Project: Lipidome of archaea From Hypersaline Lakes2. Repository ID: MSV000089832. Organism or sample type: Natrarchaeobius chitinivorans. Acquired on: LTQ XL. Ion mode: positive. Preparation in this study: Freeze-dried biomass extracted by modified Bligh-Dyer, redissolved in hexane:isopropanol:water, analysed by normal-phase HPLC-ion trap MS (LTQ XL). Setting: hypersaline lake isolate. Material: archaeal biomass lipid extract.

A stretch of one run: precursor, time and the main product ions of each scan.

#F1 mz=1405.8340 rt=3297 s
1186.662:226,
1294.009:180,
1342.224:156,
1360.180:168,
1370.311:999,
1371.949:166,
1374.651:536,
1387.850:249,
1394.436:318,
1402.692:214

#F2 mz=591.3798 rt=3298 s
133.047:945,
177.171:999,
221.262:513,
265.179:491,
309.261:582,
353.280:462,
397.244:435,
503.443:749,
547.465:868,
573.464:347

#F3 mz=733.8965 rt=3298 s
221.223:247,
273.860:217,
313.347:220,
357.232:237,
363.945:324,
613.154:999,
703.213:311,
716.411:304,
724.977:883,
725.661:467

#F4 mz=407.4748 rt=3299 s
360.375:999,
361.444:241

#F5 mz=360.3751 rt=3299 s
221.204:91,
272.798:999,
315.188:168,
342.064:182,
344.183:272

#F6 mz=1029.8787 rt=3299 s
921.903:202,
991.896:387,
993.230:140,
998.237:299,
1005.545:212,
1006.609:840,
1008.119:159,
1011.799:161,
1027.494:999,
1028.293:581

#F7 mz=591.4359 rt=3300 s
133.076:999,
221.197:579,
265.250:501,
309.211:563,
353.240:539,
397.323:457,
459.320:295,
485.331:375,
503.360:819,
547.373:817

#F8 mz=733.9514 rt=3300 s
221.200:222,
251.862:190,
342.026:182,
357.286:185,
363.745:199,
613.185:743,
681.733:210,
703.260:330,
716.326:166,
725.233:999

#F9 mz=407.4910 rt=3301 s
360.393:999,
361.442:269

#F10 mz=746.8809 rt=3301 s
221.150:216,
354.800:209,
612.921:585,
613.721:322,
694.015:221,
729.726:258,
735.797:400,
736.929:211,
738.284:999,
744.744:249
